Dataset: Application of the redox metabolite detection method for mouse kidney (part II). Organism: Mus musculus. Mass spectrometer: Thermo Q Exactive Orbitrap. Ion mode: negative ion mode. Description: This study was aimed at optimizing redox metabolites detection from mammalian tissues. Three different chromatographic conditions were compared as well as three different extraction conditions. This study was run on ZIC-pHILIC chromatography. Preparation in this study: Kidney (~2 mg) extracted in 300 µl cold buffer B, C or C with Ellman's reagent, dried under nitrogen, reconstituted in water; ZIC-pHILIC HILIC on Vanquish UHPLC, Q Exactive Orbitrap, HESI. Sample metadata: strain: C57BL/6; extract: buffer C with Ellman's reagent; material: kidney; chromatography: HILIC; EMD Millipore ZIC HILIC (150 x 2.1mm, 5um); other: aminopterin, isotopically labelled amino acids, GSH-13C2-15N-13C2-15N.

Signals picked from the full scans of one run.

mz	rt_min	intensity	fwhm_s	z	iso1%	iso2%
241.145	5.47	8.3e4	4	-	-	-
250.153	5.47	7.6e4	3	-	-	-
238.127	5.47	7.5e4	4	-	-	-
277.995	5.47	6.9e4	12	-	-	-
586.994	5.50	4.8e5	51	-	-	-
490.953	5.50	1.8e5	20	-	-	-
89.002	5.50	1.0e5	9	-	-	-
171.066	5.50	9.2e4	22	-	-	-
232.993	5.50	8.4e4	9	-	-	-
760.968	5.52	1.7e5	25	-	-	-
172.023	5.52	1.1e5	13	-	-	-
395.023	5.52	6.7e4	4	-	-	-
113.024	5.55	2.5e5	22	-	-	-
350.993	5.55	1.4e5	38	-	-	-
235.082	5.55	1.1e5	13	-	-	-
222.982	5.55	1.1e5	7	-	-	-
204.088	5.55	1.0e5	13	-	-	-
522.911	5.55	8.6e4	6	-	-	-
309.984	5.55	7.6e4	4	-	-	-
375.023	5.55	7.2e4	9	-	-	-
194.046	5.57	5.8e5	34	-	-	-
89.021	5.57	5.3e5	12	-	-	-
161.046	5.57	3.2e5	19	-	-	-
122.968	5.57	2.2e5	37	-	-	-
291.089	5.57	1.3e5	13	-	-	-
243.062	5.57	9.0e4	10	-	-	-
143.035	5.57	8.7e4	7	-	-	-
381.990	5.57	6.6e4	4	-	-	-
288.986	5.57	6.5e4	7	-	-	-
456.940	5.59	2.7e5	24	-	-	-
213.186	5.59	1.1e5	15	-	-	-
425.989	5.59	8.3e4	6	-	-	-
159.985	5.59	7.0e4	10	-	-	-
295.885	5.62	2.0e5	19	-	-	-
224.011	5.62	1.1e5	15	-	-	-
293.997	5.62	1.0e5	14	-	-	-
277.944	5.62	9.8e4	4	-	-	-
239.140	5.62	9.3e4	10	-	-	-
153.992	5.64	2.5e5	9	-	-	-
234.158	5.64	7.0e4	6	-	-	-
238.128	5.64	6.9e4	4	-	-	-
137.105	5.67	6.3e5	25	-	-	-
458.903	5.67	5.1e5	35	1	17	-
98.025	5.67	8.5e4	23	-	-	-
258.921	5.67	8.1e4	8	-	-	-
215.054	5.67	8.1e4	6	-	-	-
275.041	5.67	7.9e4	12	-	-	-
229.977	5.67	7.2e4	10	-	-	-
86.000	5.69	1.5e5	18	-	-	-
393.085	5.69	9.3e4	12	-	-	-
98.490	5.69	8.3e4	13	-	-	-
307.003	5.69	7.1e4	10	-	-	-
782.950	5.72	1.7e5	29	-	-	-
228.205	5.74	1.1e5	8	-	-	-
330.070	5.74	8.3e4	15	-	-	-
329.049	5.74	7.4e4	16	-	-	-
107.934	5.74	7.0e4	16	-	-	-
265.025	5.77	1.6e5	20	-	-	-
351.959	5.77	9.8e4	26	-	-	-
140.978	5.77	7.9e4	13	-	-	-
287.998	5.77	7.4e4	3	-	-	-
425.990	5.77	7.3e4	4	-	-	-
100.004	5.77	6.9e4	15	-	-	-
289.921	5.77	6.5e4	4	-	-	-
685.031	5.79	1.3e5	16	-	-	-
129.056	5.79	1.9e5	212	-	-	-
152.002	5.79	1.3e5	18	-	-	-
134.047	5.79	8.1e4	13	-	-	-
305.029	5.79	6.9e4	25	-	-	-
250.153	5.79	6.5e4	4	-	-	-
114.020	5.82	7.8e4	7	-	-	-
387.977	5.82	6.9e4	12	-	-	-
289.056	5.84	5.4e5	25	-	-	-
253.031	5.84	7.8e4	9	-	-	-
386.974	5.86	2.8e5	26	-	-	-
470.190	5.86	7.1e4	16	-	-	-
158.119	5.86	8.6e4	10	-	-	-
312.172	5.86	7.6e4	4	-	-	-
135.971	5.89	7.2e5	92	-	-	-
120.999	5.89	2.6e5	38	-	-	-
231.014	5.89	2.1e5	25	-	-	-
351.056	5.89	1.9e5	26	-	-	-
598.081	5.89	1.7e5	15	-	-	-
505.002	5.89	1.3e5	16	-	-	-
242.024	5.89	1.1e5	16	-	-	-
557.138	5.89	9.3e4	19	-	-	-
459.601	5.89	9.0e4	6	-	-	-
194.082	5.89	7.3e4	9	-	-	-
364.967	5.91	1.9e5	19	-	-	-
155.002	5.91	7.1e5	32	-	-	-
197.031	5.91	4.5e5	32	-	-	-
142.999	5.91	2.9e5	9	-	-	-
364.972	5.91	1.4e5	13	-	-	-
177.041	5.91	1.3e5	22	-	-	-
185.155	5.91	1.0e5	22	-	-	-
277.995	5.91	7.3e4	3	-	-	-
267.058	5.91	7.1e4	4	-	-	-
321.001	5.94	4.7e5	15	-	-	-
112.988	5.94	3.9e5	10	-	-	-
138.020	5.94	3.4e5	18	-	-	-
232.006	5.94	1.4e5	16	-	-	-
175.013	5.94	1.4e5	12	-	-	-
141.017	5.94	1.3e5	21	-	-	-
182.989	5.94	1.2e5	20	-	-	-
241.020	5.96	5.6e5	30	-	-	-
150.002	5.96	4.9e5	35	-	-	-
165.997	5.96	4.1e5	25	-	-	-
163.025	5.96	3.2e5	46	-	-	-
415.009	5.96	1.6e5	30	-	-	-
557.019	5.96	7.9e4	9	-	-	-
213.113	5.96	7.2e4	6	-	-	-
470.110	5.96	6.8e4	17	-	-	-
123.999	5.99	8.3e5	41	-	-	-
116.035	5.99	4.9e5	20	-	-	-
355.053	5.99	3.0e5	12	1	19	-
176.093	5.99	2.8e5	13	-	-	-
352.089	5.99	1.3e5	9	-	-	-
234.034	5.99	1.0e5	17	-	-	-
202.109	5.99	9.5e4	19	-	-	-
291.036	5.99	9.5e4	15	-	-	-
276.999	5.99	8.8e4	10	-	-	-
182.493	5.99	8.1e4	6	-	-	-
231.099	5.99	7.5e4	4	-	-	-
452.592	5.99	7.3e4	6	-	-	-
239.060	5.99	7.0e4	4	-	-	-
291.008	6.01	3.9e5	6	-	-	-
142.015	6.01	5.6e5	9	-	-	-
217.083	6.01	2.7e5	9	-	-	-
287.997	6.01	2.2e5	7	-	-	-
161.065	6.01	1.5e5	26	-	-	-
196.073	6.01	1.5e5	6	-	-	-
267.088	6.01	1.0e5	4	-	-	-
475.352	6.01	9.9e4	6	-	-	-
248.021	6.01	9.6e4	15	-	-	-
536.157	6.01	8.5e4	14	-	-	-
424.579	6.01	7.9e4	6	2	41	-
129.032	6.01	7.8e4	9	-	-	-
324.034	6.01	7.8e4	3	-	-	-
794.560	6.01	7.2e4	15	-	-	-
353.975	6.01	6.5e4	12	-	-	-
244.007	6.03	3.4e5	8	-	-	-
155.010	6.03	4.6e5	7	-	-	-
111.020	6.03	3.3e5	9	-	-	-
150.017	6.03	2.7e5	9	-	-	-
268.070	6.03	2.4e5	18	-	-	-
396.116	6.03	2.4e5	6	1	19	-
147.066	6.03	1.9e5	12	-	-	-
307.003	6.03	1.2e5	9	-	-	-
292.011	6.03	1.1e5	11	-	-	-
134.048	6.03	9.8e4	18	-	-	-
418.098	6.03	9.7e4	7	-	-	-
467.086	6.03	9.6e4	15	-	-	-
240.124	6.03	7.8e4	10	-	-	-
118.041	6.03	7.5e4	46	-	-	-
290.059	6.03	7.2e4	22	-	-	-
258.135	6.03	7.0e4	8	-	-	-
130.931	6.03	6.8e4	13	-	-	-
103.040	6.06	4.0e5	12	-	-	-
535.154	6.06	3.3e5	19	-	-	-
387.821	6.06	3.0e5	9	-	-	-
384.153	6.06	2.5e5	13	1	19	-
347.037	6.06	1.7e5	7	-	-	-
389.820	6.06	1.5e5	8	-	-	-
353.009	6.06	1.4e5	10	-	-	-
319.078	6.06	1.3e5	9	-	-	-
257.967	6.06	1.3e5	16	-	-	-
382.063	6.06	1.3e5	16	-	-	-
149.046	6.06	1.3e5	9	-	-	-
298.070	6.06	1.2e5	3	-	-	-
460.607	6.06	8.6e4	5	-	-	-
114.020	6.06	7.3e4	43	-	-	-
98.025	6.06	7.1e4	15	-	-	-
285.146	6.06	7.0e4	7	-	-	-
88.040	6.06	6.8e4	21	-	-	-
322.115	6.06	6.5e4	6	-	-	-
318.932	6.08	4.1e5	8	1	8	-
441.090	6.08	2.7e5	16	-	-	-
137.025	6.08	2.2e5	9	-	-	-
244.094	6.08	2.2e5	10	-	-	-
215.838	6.08	1.8e5	9	-	-	-
283.069	6.08	1.7e5	11	-	-	-
136.028	6.08	1.7e5	21	-	-	-
406.134	6.08	1.4e5	16	-	-	-
394.931	6.08	1.4e5	7	-	-	-
200.018	6.08	1.2e5	13	-	-	-
213.992	6.08	9.9e4	7	-	-	-
257.993	6.08	9.3e4	14	-	-	-
166.023	6.08	9.1e4	13	-	-	-
170.010	6.08	8.4e4	43	-	-	-
185.118	6.08	8.1e4	10	-	-	-
134.082	6.08	7.7e4	10	-	-	-
339.057	6.11	3.3e5	10	-	-	-
191.039	6.11	2.0e5	19	-	-	-
260.988	6.11	1.7e5	10	-	-	-
154.985	6.11	1.3e5	35	-	-	-
206.046	6.11	1.1e5	10	-	-	-
344.036	6.11	1.0e5	10	-	-	-
321.985	6.11	9.0e4	10	-	-	-
176.969	6.11	7.9e4	7	-	-	-
200.174	6.11	7.7e4	50	-	-	-
376.046	6.13	7.8e5	18	-	-	-
389.012	6.13	1.7e5	13	-	-	-
202.029	6.13	8.3e5	84	-	-	-
100.053	6.13	3.2e5	15	-	-	-
203.020	6.13	2.9e5	10	-	-	-
255.032	6.13	1.7e5	7	-	-	-
463.072	6.13	1.3e5	12	-	-	-
127.004	6.13	1.0e5	22	-	-	-
133.014	6.13	1.0e5	36	-	-	-
219.015	6.13	8.5e4	7	-	-	-
257.970	6.13	6.9e4	6	-	-	-
99.009	6.16	8.3e5	27	-	-	-
165.032	6.16	5.6e5	15	-	-	-
143.071	6.16	1.4e5	81	-	-	-
86.000	6.16	1.3e5	41	-	-	-
381.970	6.16	1.1e5	13	-	-	-
100.004	6.16	7.5e4	12	-	-	-
405.066	6.16	7.0e4	10	-	-	-
228.000	6.16	6.9e4	4	-	-	-
101.024	6.18	8.2e5	7	-	-	-
273.025	6.18	1.9e5	9	-	-	-
395.060	6.18	1.4e5	14	-	-	-
321.047	6.18	1.4e5	25	-	-	-
227.072	6.18	9.4e4	11	-	-	-
429.152	6.18	7.3e4	14	-	-	-
103.004	6.18	6.6e4	22	-	-	-
145.014	6.21	8.3e5	34	-	-	-
144.030	6.21	5.6e5	13	-	-	-
102.020	6.21	4.3e5	31	-	-	-
154.058	6.21	3.9e5	16	-	-	-
126.020	6.21	2.2e5	13	-	-	-
175.019	6.21	1.4e5	113	-	-	-
129.014	6.21	9.2e4	6	-	-	-
116.983	6.21	7.3e4	31	-	-	-
379.100	6.23	1.5e5	13	1	22	-
254.698	6.23	6.6e5	20	-	-	-
336.058	6.23	4.5e5	13	1	20	-
236.005	6.23	3.8e5	52	1	8	-
364.053	6.23	3.4e5	17	1	18	-
432.587	6.23	1.4e5	13	-	-	-
199.025	6.23	1.0e5	16	-	-	-
369.008	6.23	9.9e4	17	-	-	-
225.065	6.23	9.5e4	18	-	-	-
495.120	6.23	8.7e4	16	-	-	-
191.011	6.23	7.1e4	19	-	-	-
294.102	6.25	6.9e4	15	-	-	-
95.980	6.26	5.2e5	176	-	-	-
83.014	6.26	3.2e5	46	-	-	-
194.991	6.26	2.9e5	31	-	-	-
88.988	6.26	1.2e5	56	-	-	-
202.109	6.26	7.6e4	16	-	-	-
135.045	6.26	7.2e4	70	-	-	-
317.019	6.28	8.5e5	13	1	8	5
340.104	6.28	3.1e5	14	1	16	-
348.029	6.28	2.3e5	21	-	-	-
228.993	6.28	2.2e5	25	-	-	-
295.885	6.28	1.5e5	45	-	-	-
569.166	6.28	1.2e5	77	-	-	-
125.995	6.28	1.2e5	12	-	-	-
107.934	6.28	8.4e4	83	-	-	-
119.050	6.28	7.6e4	21	-	-	-
865.182	6.28	7.0e4	15	-	-	-
794.560	6.28	6.7e4	19	-	-	-
226.997	6.30	6.9e5	29	-	-	-
432.085	6.30	3.7e5	17	1	11	-
96.985	6.30	9.1e4	55	-	-	-
256.992	6.30	9.0e4	24	-	-	-
118.015	6.30	7.2e4	28	-	-	-
401.058	6.33	2.0e5	42	-	-	-
126.987	6.33	1.6e5	13	-	-	-
137.941	6.33	1.3e5	80	-	-	-
215.093	6.33	9.1e4	15	-	-	-
593.960	6.33	9.1e4	13	1	14	8
213.186	6.33	9.0e4	108	-	-	-
308.078	6.33	7.5e4	15	-	-	-
255.366	6.33	6.7e4	4	-	-	-
338.073	6.35	1.3e5	15	-	-	-
135.971	6.35	7.1e5	110	-	-	-
96.977	6.35	3.0e5	27	-	-	-
91.040	6.35	7.3e4	25	-	-	-
763.566	6.35	7.0e4	31	-	-	-
146.046	6.38	4.6e5	16	-	-	-
137.036	6.38	1.7e5	16	-	-	-
94.984	6.38	6.7e4	12	-	-	-
359.002	6.40	2.7e5	12	-	-	-
381.032	6.40	1.4e5	37	-	-	-
120.038	6.40	7.9e4	16	-	-	-
173.057	6.40	7.1e4	25	-	-	-
267.233	6.40	7.0e4	35	-	-	-
223.028	6.40	6.5e4	7	-	-	-
189.041	6.43	5.8e5	16	1	8	-
296.476	6.43	7.4e4	13	-	-	-
161.009	6.45	8.8e5	18	1	5	-
337.045	6.45	7.6e5	15	1	13	1
353.037	6.45	3.7e5	15	1	18	-
518.963	6.45	9.9e4	13	1	33	-
235.121	6.45	8.2e4	24	-	-	-
183.103	6.45	7.3e4	48	-	-	-
156.030	6.45	6.6e4	27	-	-	-
169.087	6.45	6.5e4	27	-	-	-
136.040	6.50	2.3e5	19	-	-	-
154.051	6.50	8.6e4	19	-	-	-
129.024	6.50	7.2e4	6	-	-	-
216.099	6.50	6.6e4	13	-	-	-
99.045	6.53	1.2e5	28	-	-	-
421.183	6.53	1.1e5	24	1	27	-
129.014	6.53	8.1e4	10	-	-	-
160.950	6.53	7.7e4	71	-	-	-
327.959	6.53	7.5e4	16	-	-	-
186.025	6.55	3.8e5	15	-	-	-
207.004	6.55	2.4e5	16	-	-	-
187.026	6.55	1.0e5	15	-	-	-
96.977	6.58	3.1e5	12	-	-	-
155.046	6.58	2.4e5	18	-	-	-
199.098	6.60	2.4e5	30	-	-	-
405.029	6.60	2.4e5	15	-	-	-
390.037	6.60	1.3e5	16	-	-	-
297.883	6.60	1.3e5	31	-	-	-
278.013	6.60	1.2e5	19	-	-	-
633.178	6.60	9.9e4	102	-	-	-
261.006	6.60	7.3e4	10	-	-	-
222.098	6.60	6.8e4	19	-	-	-
94.984	6.60	6.7e4	7	-	-	-
322.003	6.63	4.7e5	22	-	-	-
242.078	6.63	3.6e5	19	-	-	-
372.971	6.63	2.7e5	23	-	-	-
189.088	6.63	1.8e5	21	-	-	-
191.029	6.63	1.7e5	24	-	-	-
221.067	6.63	1.6e5	13	-	-	-
152.981	6.63	1.3e5	87	-	-	-
417.572	6.63	1.1e5	19	2	63	-
399.031	6.63	7.6e4	15	-	-	-
74.994	6.63	7.4e4	28	-	-	-
613.157	6.63	7.2e4	69	-	-	-
115.004	6.65	5.8e5	9	-	-	-
391.033	6.65	5.1e5	18	1	19	-
217.108	6.65	4.0e5	19	-	-	-
412.110	6.65	9.1e4	14	-	-	-
118.041	6.65	8.3e4	60	-	-	-
213.077	6.65	6.5e4	19	-	-	-
293.997	6.68	2.6e5	20	-	-	-
319.987	6.68	2.5e5	25	-	-	-
316.152	6.68	1.5e5	13	1	18	-
217.016	6.68	1.1e5	18	-	-	-
231.012	6.68	1.0e5	15	-	-	-
323.006	6.68	9.0e4	12	-	-	-
431.095	6.68	8.9e4	29	-	-	-
371.975	6.68	6.6e4	18	-	-	-
129.014	6.70	1.2e5	9	-	-	-
387.018	6.70	1.1e5	18	-	-	-
350.110	6.70	9.3e4	8	-	-	-
213.001	6.73	2.8e5	28	-	-	-
228.997	6.73	1.7e5	18	1	12	-
191.012	6.73	1.4e5	13	-	-	-
102.056	6.73	1.2e5	67	-	-	-
252.994	6.73	1.1e5	24	-	-	-
228.124	6.73	8.8e4	9	-	-	-
117.056	6.73	7.0e4	48	-	-	-
143.035	6.73	6.6e4	40	-	-	-
241.145	6.73	6.6e4	30	-	-	-
293.114	6.75	2.3e5	16	1	18	-
259.130	6.75	6.9e5	16	-	-	-
275.997	6.75	2.7e5	24	1	11	-
343.054	6.75	2.5e5	18	-	-	-
129.024	6.75	1.2e5	16	-	-	-
131.035	6.75	9.7e4	101	-	-	-
129.023	6.75	6.6e4	16	-	-	-
150.042	6.78	1.3e5	18	-	-	-
191.027	6.78	1.0e5	31	-	-	-
303.035	6.78	6.5e4	13	-	-	-
242.028	6.80	7.8e5	18	-	-	-
91.022	6.80	6.8e5	178	-	-	-
140.978	6.80	1.5e5	66	-	-	-
155.108	6.80	1.4e5	45	-	-	-
187.098	6.83	4.6e5	18	-	-	-
96.977	6.83	3.2e5	19	-	-	-
289.029	6.83	3.1e5	18	1	17	-
152.023	6.83	2.1e5	21	-	-	-
405.985	6.83	1.9e5	39	1	16	-
260.133	6.83	1.1e5	13	-	-	-
169.087	6.83	8.8e4	34	-	-	-
93.045	6.83	8.7e4	12	-	-	-
185.155	6.83	8.7e4	70	-	-	-
166.006	6.83	7.7e4	9	-	-	-
127.076	6.83	6.8e4	13	-	-	-
169.098	6.83	6.5e4	55	-	-	-
325.042	6.85	2.4e5	15	-	-	-
76.970	6.85	6.4e5	54	-	-	-
243.031	6.85	1.1e5	17	-	-	-
244.066	6.85	1.0e5	18	-	-	-
301.068	6.85	7.0e4	13	-	-	-
72.970	6.85	6.6e4	39	-	-	-
233.030	6.87	9.6e4	15	-	-	-
304.068	6.88	1.3e5	22	-	-	-
146.082	6.88	8.6e4	18	-	-	-
108.020	6.88	7.6e4	21	-	-	-
303.060	6.90	7.3e4	12	-	-	-
224.011	6.90	1.2e5	73	-	-	-
354.063	6.90	1.1e5	13	-	-	-
327.012	6.92	1.0e5	15	-	-	-
